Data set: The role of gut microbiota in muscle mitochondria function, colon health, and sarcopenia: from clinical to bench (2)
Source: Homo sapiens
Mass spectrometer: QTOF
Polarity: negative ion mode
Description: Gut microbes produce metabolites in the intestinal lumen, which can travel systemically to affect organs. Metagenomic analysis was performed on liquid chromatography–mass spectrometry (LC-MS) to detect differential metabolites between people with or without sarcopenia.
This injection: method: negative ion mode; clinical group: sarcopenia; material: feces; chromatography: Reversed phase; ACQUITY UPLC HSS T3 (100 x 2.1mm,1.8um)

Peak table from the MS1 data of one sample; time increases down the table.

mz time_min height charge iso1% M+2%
441.828 4.41 9.2e2 - - -
232.984 4.41 7.3e2 - - -
343.212 4.41 6.0e2 - - -
222.833 4.41 4.8e2 - - -
345.153 4.41 4.7e2 - - -
319.977 4.41 3.8e2 - - -
466.290 4.41 3.2e2 - - -
311.962 4.41 8.3e2 - - -
347.939 4.41 7.5e2 - - -
277.970 4.41 7.4e2 - - -
209.080 4.41 7.2e2 - - -
349.935 4.41 5.7e2 - - -
313.959 4.41 5.3e2 - - -
194.989 4.41 4.1e2 - - -
288.040 4.41 3.9e2 - - -
341.985 4.41 3.8e2 - - -
97.960 4.41 2.7e2 - - -
493.992 4.42 7.4e2 - - -
491.995 4.42 7.3e2 - - -
391.138 4.42 5.7e2 - - -
173.081 4.42 4.2e2 - - -
358.149 4.43 1.1e3 - - -
376.139 4.43 8.4e2 - - -
420.019 4.43 7.6e2 - - -
458.015 4.43 5.3e2 - - -
268.954 4.43 3.3e2 - - -
503.191 4.43 3.1e2 - - -
337.176 4.44 9.9e2 - - -
456.017 4.44 8.7e2 - - -
429.121 4.44 6.0e2 - - -
261.161 4.45 9.8e2 - - -
405.185 4.45 4.0e2 - - -
122.894 4.45 3.5e2 - - -
201.025 4.45 3.1e2 - - -
403.188 4.46 1.2e3 - - -
103.920 4.46 2.8e2 - - -
405.117 4.47 9.2e2 - - -
981.015 4.47 3.5e2 - - -
198.808 4.48 3.1e2 - - -
220.115 4.49 9.8e2 - - -
280.124 4.49 9.7e2 - - -
146.058 4.49 4.3e2 - - -
241.145 4.50 8.9e2 - - -
285.964 4.50 5.4e2 - - -
119.037 4.50 3.6e2 - - -
77.040 4.50 3.5e2 - - -
245.895 4.50 3.2e2 - - -
273.170 4.50 7.9e2 - - -
609.327 4.50 6.6e2 - - -
268.954 4.51 3.4e2 - - -
254.949 4.51 3.1e2 - - -
261.161 4.52 9.9e2 - - -
379.139 4.52 7.4e2 - - -
191.071 4.52 5.3e2 - - -
243.030 4.52 3.9e2 - - -
305.151 4.53 7.1e2 - - -
199.098 4.53 4.2e2 - - -
385.169 4.53 3.7e2 - - -
181.938 4.53 3.3e2 - - -
283.967 4.55 5.8e2 - - -
181.839 4.55 2.8e2 - - -
983.990 4.55 3.4e2 - - -
343.117 4.56 3.6e2 - - -
235.064 4.56 3.0e2 - - -
293.105 4.57 9.7e2 - - -
345.134 4.57 7.6e2 - - -
233.139 4.57 3.7e2 - - -
139.113 4.57 3.0e2 - - -
143.071 4.58 6.4e2 - - -
317.102 4.59 4.8e2 - - -
345.228 4.59 3.5e2 - - -
415.179 4.59 3.0e2 - - -
229.144 4.60 6.0e2 - - -
432.032 4.60 5.8e2 - - -
434.029 4.60 5.8e2 - - -
187.861 4.60 3.1e2 - - -
329.115 4.60 3.0e2 - - -
337.170 4.60 3.0e2 - - -
155.108 4.60 2.7e2 - - -
418.003 4.60 1.2e3 - - -
307.167 4.60 1.0e3 - - -
296.008 4.60 1.0e3 - - -
369.064 4.60 7.6e2 - - -
321.181 4.60 7.6e2 - - -
453.980 4.60 7.4e2 - - -
194.999 4.60 6.1e2 - - -
355.897 4.60 5.8e2 - - -
372.039 4.60 5.2e2 - - -
357.155 4.60 5.0e2 - - -
271.964 4.60 4.5e2 - - -
268.989 4.60 4.2e2 - - -
315.123 4.60 4.0e2 - - -
391.106 4.60 3.8e2 - - -
275.129 4.61 1.2e3 - - -
254.994 4.61 9.8e2 - - -
455.976 4.61 7.7e2 - - -
420.001 4.61 7.4e2 - - -
299.881 4.61 5.9e2 - - -
185.117 4.61 5.2e2 - - -
298.983 4.61 4.9e2 - - -
168.887 4.61 3.2e2 - - -
119.037 4.61 3.1e2 - - -
326.009 4.61 2.5e2 - - -
193.004 4.62 9.2e2 - - -
277.920 4.62 7.5e2 - - -
129.056 4.62 7.1e2 - - -
279.916 4.62 4.8e2 - - -
315.181 4.62 2.9e2 - - -
338.123 4.62 2.8e2 - - -
429.195 4.63 5.3e2 - - -
1036.992 4.63 3.1e2 - - -
201.113 4.64 4.2e2 - - -
345.134 4.66 6.2e2 - - -
122.894 4.66 3.2e2 - - -
409.189 4.66 3.2e2 - - -
101.061 4.66 2.9e2 - - -
78.960 4.66 2.8e2 - - -
130.066 4.67 6.7e2 - - -
386.160 4.68 8.2e2 - - -
184.877 4.68 3.9e2 - - -
254.949 4.68 3.5e2 - - -
189.956 4.68 3.4e2 - - -
257.134 4.68 2.9e2 - - -
223.841 4.69 8.9e2 - - -
329.139 4.69 5.4e2 - - -
201.889 4.69 4.2e2 - - -
245.895 4.69 3.2e2 - - -
297.097 4.70 1.0e3 - - -
203.886 4.70 3.4e2 - - -
222.831 4.70 6.4e2 - - -
392.134 4.70 6.2e2 - - -
165.913 4.71 3.3e2 - - -
173.013 4.71 3.0e2 - - -
239.129 4.72 6.1e2 - - -
565.213 4.72 5.2e2 - - -
654.311 4.73 1.0e3 1 31 -
659.328 4.73 7.1e2 - - -
627.337 4.73 7.0e2 1 42 -
367.988 4.73 6.2e2 - - -
651.290 4.73 6.2e2 - - -
643.332 4.73 4.5e2 - - -
531.282 4.73 4.2e2 - - -
653.289 4.73 3.9e2 - - -
134.895 4.73 2.7e2 - - -
549.342 4.74 1.1e3 1 49 -
678.309 4.74 1.1e3 1 47 -
615.313 4.74 8.4e2 1 38 -
694.277 4.74 7.5e2 1 43 -
713.280 4.74 7.2e2 - - -
589.301 4.74 7.1e2 1 40 -
609.327 4.74 6.8e2 - - -
502.218 4.74 6.3e2 - - -
380.146 4.74 5.9e2 - - -
369.985 4.74 5.1e2 - - -
627.293 4.74 3.5e2 - - -
729.251 4.74 2.9e2 - - -
431.210 4.75 8.7e2 - - -
323.962 4.75 4.4e2 - - -
689.284 4.75 4.1e2 - - -
446.192 4.75 3.4e2 - - -
484.207 4.75 8.3e2 - - -
325.959 4.75 3.4e2 - - -
359.938 4.76 3.5e2 - - -
215.129 4.77 4.4e2 - - -
221.079 4.77 3.8e2 - - -
335.160 4.77 3.0e2 - - -
623.342 4.78 1.2e3 1 32 -
361.935 4.78 3.7e2 - - -
409.188 4.78 2.8e2 - - -
644.318 4.78 2.7e2 - - -
189.957 4.79 3.3e2 - - -
259.182 4.80 1.3e3 - - -
355.142 4.80 9.0e2 - - -
357.156 4.80 8.7e2 - - -
307.165 4.80 7.0e2 - - -
291.171 4.80 5.2e2 - - -
384.176 4.81 5.4e2 - - -
255.115 4.82 4.0e2 - - -
331.119 4.83 1.0e3 - - -
309.170 4.83 4.9e2 - - -
287.055 4.83 4.2e2 - - -
122.894 4.83 3.3e2 - - -
168.887 4.83 3.1e2 - - -
389.124 4.84 6.3e2 - - -
236.072 4.84 6.0e2 - - -
203.886 4.84 3.3e2 - - -
177.845 4.85 5.7e2 - - -
113.989 4.85 4.6e2 - - -
208.007 4.85 3.6e2 - - -
119.037 4.85 3.5e2 - - -
387.184 4.85 1.2e3 1 33 -
661.286 4.86 1.1e3 1 39 -
363.144 4.86 5.2e2 - - -
173.013 4.86 3.0e2 - - -
268.953 4.88 3.4e2 - - -
245.139 4.88 2.9e2 - - -
377.123 4.89 6.7e2 - - -
115.077 4.89 6.6e2 - - -
195.067 4.89 6.3e2 - - -
357.156 4.89 4.9e2 - - -
383.152 4.89 3.8e2 - - -
229.081 4.89 3.7e2 - - -
387.108 4.90 1.0e3 - - -
413.163 4.90 6.7e2 - - -
459.168 4.90 3.7e2 - - -
281.102 4.90 3.3e2 - - -
221.082 4.90 5.9e2 - - -
243.161 4.90 2.9e2 - - -
983.989 4.90 2.5e2 - - -
139.112 4.91 4.4e2 - - -
653.337 4.91 4.1e2 - - -
364.139 4.92 6.5e2 - - -
337.120 4.92 4.5e2 - - -
191.071 4.92 3.7e2 - - -
113.097 4.93 7.1e2 - - -
179.034 4.93 4.5e2 - - -
303.217 4.93 4.0e2 - - -
231.053 4.93 2.8e2 - - -
389.163 4.94 3.2e2 - - -
201.889 4.95 4.7e2 - - -
218.006 4.95 3.3e2 - - -
675.322 4.95 2.7e2 - - -
407.279 4.95 7.0e2 - - -
345.227 4.95 4.5e2 - - -
391.178 4.96 4.4e2 - - -
184.879 4.96 4.2e2 - - -
609.327 4.96 2.6e2 - - -
327.181 4.98 5.8e2 - - -
179.108 4.98 4.4e2 - - -
273.076 4.98 4.2e2 - - -
113.989 4.98 4.0e2 - - -
247.155 4.98 3.2e2 - - -
269.175 4.99 9.1e2 - - -
543.260 4.99 5.0e2 - - -
271.154 4.99 4.0e2 - - -
119.037 5.00 3.0e2 - - -
389.873 5.00 7.3e2 - - -
226.027 5.00 6.6e2 - - -
387.184 5.00 5.6e2 - - -
387.876 5.01 7.3e2 - - -
507.972 5.01 2.9e2 - - -
272.020 5.02 6.6e2 - - -
469.997 5.02 3.4e2 - - -
408.129 5.03 7.2e2 - - -
443.172 5.03 7.0e2 - - -
183.103 5.03 5.2e2 - - -
198.808 5.03 3.0e2 - - -
273.170 5.04 7.8e2 - - -
501.214 5.04 3.6e2 - - -
222.844 5.04 3.5e2 - - -
281.248 5.04 3.3e2 - - -
261.813 5.05 3.3e2 - - -
431.209 5.06 6.8e2 - - -
238.074 5.07 1.1e3 - - -
319.948 5.07 9.5e2 - - -
357.922 5.07 6.6e2 - - -
371.170 5.07 5.7e2 - - -
387.181 5.07 5.6e2 - - -
175.077 5.07 4.7e2 - - -
278.064 5.07 4.0e2 - - -
215.069 5.08 8.6e2 - - -
383.153 5.08 5.6e2 - - -
981.015 5.08 3.3e2 - - -
243.123 5.08 2.5e2 - - -
363.942 5.09 2.9e2 - - -
213.113 5.09 5.4e2 - - -
255.765 5.09 3.6e2 - - -
301.201 5.09 3.4e2 - - -
251.092 5.10 4.8e2 - - -
194.956 5.10 4.4e2 - - -
319.122 5.10 3.5e2 - - -
115.077 5.10 3.2e2 - - -
492.278 5.13 7.1e2 - - -
983.989 5.13 3.5e2 - - -
329.102 5.14 9.1e2 - - -
390.058 5.14 5.6e2 - - -
243.160 5.14 4.3e2 - - -
543.262 5.14 3.0e2 - - -
199.766 5.14 2.7e2 - - -
304.077 5.14 1.2e3 - - -
166.866 5.14 5.8e2 - - -
343.118 5.14 5.3e2 - - -
179.108 5.14 3.6e2 - - -
184.878 5.14 3.1e2 - - -
203.886 5.14 2.9e2 - - -
447.204 5.15 1.2e3 1 25 -
181.123 5.15 1.0e3 - - -
273.076 5.15 8.7e2 - - -
220.846 5.15 6.3e2 - - -
238.078 5.15 3.7e2 - - -
363.039 5.15 3.5e2 - - -
407.279 5.16 9.8e2 - - -
475.232 5.16 4.7e2 - - -
232.059 5.19 4.6e2 - - -
198.808 5.19 3.2e2 - - -
224.062 5.19 7.4e2 - - -
197.930 5.19 3.8e2 - - -
258.819 5.20 5.0e2 - - -
463.207 5.21 7.4e2 - - -
824.346 5.22 6.2e2 - - -
367.211 5.23 3.9e2 - - -
249.112 5.24 4.2e2 - - -
357.101 5.24 6.1e2 - - -
448.050 5.25 6.9e2 - - -
450.048 5.25 4.8e2 - - -
486.222 5.25 3.3e2 - - -
269.139 5.25 2.8e2 - - -
431.182 5.26 9.6e2 - - -
168.030 5.26 6.4e2 - - -
246.075 5.26 3.9e2 - - -
1036.991 5.26 3.4e2 - - -
393.091 5.26 3.1e2 - - -
119.036 5.26 3.0e2 - - -
407.279 5.27 5.7e2 - - -
216.880 5.27 2.5e2 - - -
381.227 5.28 1.2e3 - - -
222.830 5.28 6.3e2 - - -
427.178 5.28 5.1e2 - - -
981.014 5.28 3.6e2 - - -
385.184 5.29 1.3e3 - - -
143.991 5.29 3.5e2 - - -
415.176 5.32 7.7e2 - - -
421.258 5.33 6.3e2 - - -
253.827 5.33 4.9e2 - - -
299.979 5.33 4.1e2 - - -
256.822 5.34 6.0e2 - - -
387.198 5.34 4.5e2 - - -
179.108 5.35 9.7e2 - - -
247.095 5.35 4.8e2 - - -
315.160 5.37 4.0e2 - - -
232.058 5.37 3.6e2 - - -
119.037 5.37 3.1e2 - - -
492.295 5.37 2.7e2 - - -
261.813 5.38 3.3e2 - - -
381.227 5.39 7.2e2 - - -
268.953 5.39 3.4e2 - - -
197.930 5.39 2.7e2 - - -
254.949 5.39 3.9e2 - - -
184.878 5.39 2.9e2 - - -
201.149 5.40 5.2e2 - - -
127.870 5.40 3.2e2 - - -
297.983 5.41 6.6e2 - - -
365.196 5.41 6.2e2 - - -
201.834 5.42 1.1e3 - - -
343.212 5.42 9.6e2 - - -
198.808 5.42 3.0e2 - - -
143.991 5.42 2.8e2 - - -
192.958 5.43 1.1e3 - - -
506.310 5.43 4.5e2 - - -
443.256 5.44 4.6e2 - - -
509.193 5.44 4.4e2 - - -
427.178 5.45 5.1e2 - - -
385.168 5.45 2.6e2 - - -
157.087 5.47 3.2e2 - - -
225.113 5.48 1.3e3 - - -
379.212 5.48 9.9e2 - - -
296.114 5.48 6.4e2 - - -
429.194 5.48 4.2e2 - - -
236.072 5.49 3.4e2 - - -
268.953 5.50 3.7e2 - - -
321.180 5.51 1.2e3 - - -
215.129 5.51 4.3e2 - - -
483.205 5.51 4.3e2 - - -
413.165 5.51 3.8e2 - - -
197.930 5.51 2.7e2 - - -
259.182 5.52 8.2e2 - - -
357.157 5.52 6.4e2 - - -
222.831 5.52 5.7e2 - - -
319.165 5.52 5.1e2 - - -
545.277 5.52 4.4e2 - - -
181.123 5.52 4.2e2 - - -
345.227 5.52 3.6e2 - - -
363.941 5.52 3.5e2 - - -
341.163 5.53 4.9e2 - - -
271.155 5.53 3.6e2 - - -
511.205 5.54 8.4e2 - - -
327.217 5.54 5.1e2 - - -
611.342 5.54 4.7e2 - - -
259.155 5.54 3.3e2 - - -
465.285 5.55 9.0e2 - - -
441.241 5.55 5.6e2 - - -
571.184 5.55 4.4e2 - - -
364.938 5.55 2.8e2 - - -
191.035 5.56 6.2e2 - - -
232.059 5.57 3.1e2 - - -
261.169 5.58 3.2e2 - - -
261.813 5.58 2.8e2 - - -
385.168 5.58 4.5e2 - - -
379.212 5.58 3.4e2 - - -
254.949 5.58 3.2e2 - - -
429.194 5.59 4.6e2 - - -
168.914 5.59 4.3e2 - - -
198.808 5.59 2.6e2 - - -
138.020 5.60 2.9e2 - - -
222.830 5.61 5.5e2 - - -
194.956 5.61 4.6e2 - - -
184.878 5.61 3.5e2 - - -
527.267 5.61 3.1e2 - - -
197.118 5.62 4.9e2 - - -
143.991 5.62 3.7e2 - - -
